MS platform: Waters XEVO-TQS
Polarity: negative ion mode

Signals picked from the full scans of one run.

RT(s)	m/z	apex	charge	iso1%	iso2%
538	339.165	6.7e7	-	-	-
538	339.421	6.2e7	-	-	-
538	325.591	6.1e7	-	-	-
538	339.485	5.2e7	-	-	-
538	325.655	4.7e7	-	-	-
538	297.162	4.6e7	-	-	-
538	297.034	4.3e7	-	-	-
538	325.719	3.8e7	-	-	-
538	296.777	3.4e7	-	-	-
538	326.359	2.8e7	-	-	-
540	804.670	1.3e8	-	-	-
540	804.606	1.3e8	-	-	-
540	804.542	1.3e8	-	-	-
540	804.478	1.3e8	-	-	-
540	804.414	1.3e8	-	-	-
540	804.350	1.3e8	-	-	-
540	324.887	1.2e8	-	-	-
540	310.736	8.5e7	-	-	-
540	168.710	7.6e7	-	-	-
540	310.672	7.6e7	-	-	-
540	168.646	6.6e7	-	-	-
540	135.923	6.1e7	-	-	-
540	135.987	5.9e7	-	-	-
540	135.667	5.5e7	-	-	-
540	310.608	5.5e7	-	-	-
540	135.731	5.3e7	-	-	-
540	136.243	4.8e7	-	-	-
540	135.539	3.6e7	-	-	-
540	821.507	3.5e7	-	-	-
540	135.474	3.4e7	-	-	-
542	804.286	1.3e8	-	-	-
542	804.222	1.3e8	-	-	-
542	310.864	1.0e8	-	-	-
542	168.838	7.7e7	-	-	-
542	136.051	6.0e7	-	-	-
542	136.179	5.2e7	-	-	-
542	821.442	4.1e7	-	-	-
542	168.454	3.9e7	-	-	-
542	169.351	3.5e7	-	-	-
542	821.571	3.4e7	-	-	-
544	168.966	8.2e7	-	-	-
544	339.229	7.4e7	-	-	-
544	61.955	3.6e7	-	-	-
544	821.635	3.2e7	-	-	-
544	61.827	3.2e7	-	-	-
544	61.891	3.1e7	-	-	-
544	61.763	3.1e7	-	-	-
544	62.083	3.1e7	-	-	-
544	325.847	3.1e7	-	-	-
544	821.122	3.0e7	-	-	-
547	821.378	3.6e7	-	-	-
547	821.250	3.3e7	-	-	-
547	821.314	3.2e7	-	-	-
547	821.186	3.2e7	-	-	-
547	821.699	3.1e7	-	-	-
549	804.734	1.3e8	-	-	-
551	804.158	1.3e8	-	-	-
551	804.798	1.3e8	-	-	-
551	805.950	6.1e7	-	-	-
551	806.206	5.1e7	-	-	-
551	806.526	3.6e7	-	-	-
551	806.718	3.6e7	-	-	-
551	806.590	3.4e7	-	-	-
553	805.182	1.3e8	-	-	-
553	804.862	1.3e8	-	-	-
553	804.094	1.3e8	-	-	-
553	805.246	1.3e8	-	-	-
553	804.030	1.3e8	-	-	-
553	805.054	1.3e8	-	-	-
553	805.310	1.3e8	-	-	-
553	805.118	1.3e8	-	-	-
553	804.990	1.3e8	-	-	-
553	804.926	1.3e8	-	-	-
553	805.374	1.3e8	-	-	-
553	805.502	1.3e8	-	-	-
553	805.438	1.3e8	-	-	-
553	805.630	1.3e8	-	-	-
553	805.566	1.3e8	-	-	-
553	803.966	1.2e8	-	-	-
553	805.694	1.2e8	-	-	-
553	830.405	1.1e8	-	-	-
553	830.533	1.0e8	-	-	-
553	805.758	9.8e7	-	-	-
553	830.277	9.4e7	-	-	-
553	830.661	9.3e7	-	-	-
553	830.213	8.9e7	-	-	-
553	830.725	8.4e7	-	-	-
553	803.902	7.9e7	-	-	-
553	805.822	7.9e7	-	-	-
553	805.886	7.5e7	-	-	-
553	830.085	7.5e7	-	-	-
553	830.789	7.2e7	-	-	-
553	830.853	6.7e7	-	-	-
553	806.014	6.2e7	-	-	-
553	831.365	6.1e7	-	-	-
553	806.142	5.9e7	-	-	-
553	831.557	5.7e7	-	-	-
553	830.917	5.4e7	-	-	-
553	806.078	5.4e7	-	-	-
553	806.398	5.2e7	-	-	-
553	806.270	5.1e7	-	-	-
553	806.334	5.0e7	-	-	-
553	806.462	4.7e7	-	-	-
553	778.486	4.4e7	-	-	-
553	778.422	4.4e7	-	-	-
553	778.550	4.2e7	-	-	-
553	744.429	4.2e7	-	-	-
553	778.358	4.0e7	-	-	-
553	778.294	3.9e7	-	-	-
553	744.300	3.8e7	-	-	-
553	744.236	3.8e7	-	-	-
553	778.614	3.7e7	-	-	-
553	744.364	3.6e7	-	-	-
553	778.230	3.5e7	-	-	-
553	778.678	3.5e7	-	-	-
553	744.493	3.5e7	-	-	-
553	744.621	3.5e7	-	-	-
553	744.172	3.5e7	-	-	-
553	829.957	3.5e7	-	-	-
553	778.102	3.4e7	-	-	-
553	744.557	3.4e7	-	-	-
553	778.742	3.3e7	-	-	-
553	778.166	3.2e7	-	-	-
553	806.654	3.2e7	-	-	-
553	744.108	3.1e7	-	-	-
553	803.838	3.0e7	-	-	-
553	806.846	2.9e7	-	-	-
553	744.685	2.9e7	-	-	-
555	767.219	1.3e8	-	-	-
555	767.283	1.3e8	-	-	-
555	767.347	1.3e8	-	-	-
555	767.411	1.3e8	-	-	-
555	767.475	1.3e8	-	-	-
555	767.539	1.3e8	-	-	-
555	767.603	1.3e8	-	-	-
555	767.667	1.3e8	-	-	-
555	767.731	1.3e8	-	-	-
555	767.155	1.3e8	-	-	-
555	767.091	1.3e8	-	-	-
555	766.067	1.3e8	-	-	-
555	766.131	1.3e8	-	-	-
555	766.195	1.3e8	-	-	-
555	766.259	1.3e8	-	-	-
555	766.323	1.3e8	-	-	-
555	766.387	1.3e8	-	-	-
555	766.451	1.3e8	-	-	-
555	766.515	1.3e8	-	-	-
555	766.579	1.3e8	-	-	-
555	766.643	1.3e8	-	-	-
555	766.707	1.3e8	-	-	-
555	766.771	1.3e8	-	-	-
555	766.835	1.3e8	-	-	-
555	766.899	1.3e8	-	-	-
555	766.963	1.3e8	-	-	-
555	767.027	1.3e8	-	-	-
555	766.003	1.3e8	-	-	-
555	765.939	1.3e8	-	-	-
555	767.795	1.3e8	-	-	-
555	767.859	1.3e8	-	-	-
555	830.469	1.1e8	-	-	-
555	767.923	1.1e8	-	-	-
555	830.597	1.1e8	-	-	-
555	768.115	1.0e8	-	-	-
555	767.987	1.0e8	-	-	-
555	765.875	1.0e8	-	-	-
555	768.051	1.0e8	-	-	-
555	830.341	1.0e8	-	-	-
555	768.179	9.3e7	-	-	-
555	830.149	9.2e7	-	-	-
555	768.243	9.0e7	-	-	-
555	768.371	9.0e7	-	-	-
555	768.307	8.8e7	-	-	-
555	768.435	8.5e7	-	-	-
555	768.563	8.0e7	-	-	-
555	768.500	7.8e7	-	-	-
555	831.237	7.6e7	-	-	-
555	768.627	7.1e7	-	-	-
555	831.045	6.7e7	-	-	-
555	831.429	6.7e7	-	-	-
555	742.444	6.6e7	-	-	-
555	831.301	6.6e7	-	-	-
555	831.493	6.5e7	-	-	-
555	742.316	6.4e7	-	-	-
555	742.572	6.3e7	-	-	-
555	742.252	6.2e7	-	-	-
555	742.508	6.2e7	-	-	-
555	768.692	6.2e7	-	-	-
555	831.621	6.1e7	-	-	-
555	830.981	6.0e7	-	-	-
555	768.756	5.7e7	-	-	-
555	742.188	5.7e7	-	-	-
555	742.124	5.7e7	-	-	-
555	831.109	5.7e7	-	-	-
555	830.021	5.5e7	-	-	-
555	742.636	5.4e7	-	-	-
555	831.173	5.4e7	-	-	-
555	831.685	5.1e7	-	-	-
555	765.811	5.1e7	-	-	-
555	742.700	4.8e7	-	-	-
555	742.060	4.7e7	-	-	-
555	789.946	4.7e7	-	-	-
555	768.884	4.3e7	-	-	-
555	768.820	4.2e7	-	-	-
555	742.828	4.1e7	-	-	-
555	742.764	4.1e7	-	-	-
555	831.749	4.0e7	-	-	-
555	743.020	4.0e7	-	-	-
555	792.122	3.9e7	-	-	-
555	792.442	3.9e7	-	-	-
555	792.378	3.8e7	-	-	-
555	768.948	3.8e7	-	-	-
555	769.012	3.7e7	-	-	-
555	743.084	3.6e7	-	-	-
555	831.813	3.6e7	-	-	-
555	741.996	3.6e7	-	-	-
555	743.276	3.5e7	-	-	-
555	831.941	3.5e7	-	-	-
555	742.892	3.2e7	-	-	-
555	769.140	3.2e7	-	-	-
555	769.204	3.2e7	-	-	-
555	769.076	3.2e7	-	-	-
555	831.877	3.1e7	-	-	-
555	743.340	3.1e7	-	-	-
555	832.262	2.9e7	-	-	-
555	832.005	2.8e7	-	-	-
555	832.198	2.8e7	-	-	-
555	769.268	2.8e7	-	-	-
557	742.380	6.5e7	-	-	-
557	834.502	6.4e7	-	-	-
557	834.374	6.0e7	-	-	-
557	834.310	5.9e7	-	-	-
557	834.246	5.5e7	-	-	-
557	834.438	5.5e7	-	-	-
557	834.182	5.3e7	-	-	-
557	834.566	5.3e7	-	-	-
557	834.054	4.6e7	-	-	-
557	834.118	4.4e7	-	-	-
557	834.694	4.2e7	-	-	-
557	834.758	3.9e7	-	-	-
557	835.334	3.7e7	-	-	-
557	834.950	3.7e7	-	-	-
557	834.822	3.6e7	-	-	-
557	742.956	3.5e7	-	-	-
557	835.526	3.5e7	-	-	-
557	835.206	3.4e7	-	-	-
557	835.270	3.4e7	-	-	-
557	835.078	3.3e7	-	-	-
557	835.014	3.3e7	-	-	-
557	835.462	3.3e7	-	-	-
557	835.398	3.2e7	-	-	-
557	834.886	3.2e7	-	-	-
557	835.142	2.9e7	-	-	-
563	134.834	3.3e7	-	-	-
563	134.962	3.2e7	-	-	-
563	134.706	3.2e7	-	-	-
563	132.913	3.1e7	-	-	-
563	134.770	2.9e7	-	-	-
563	132.849	2.9e7	-	-	-
563	134.898	2.8e7	-	-	-
563	134.514	2.8e7	-	-	-
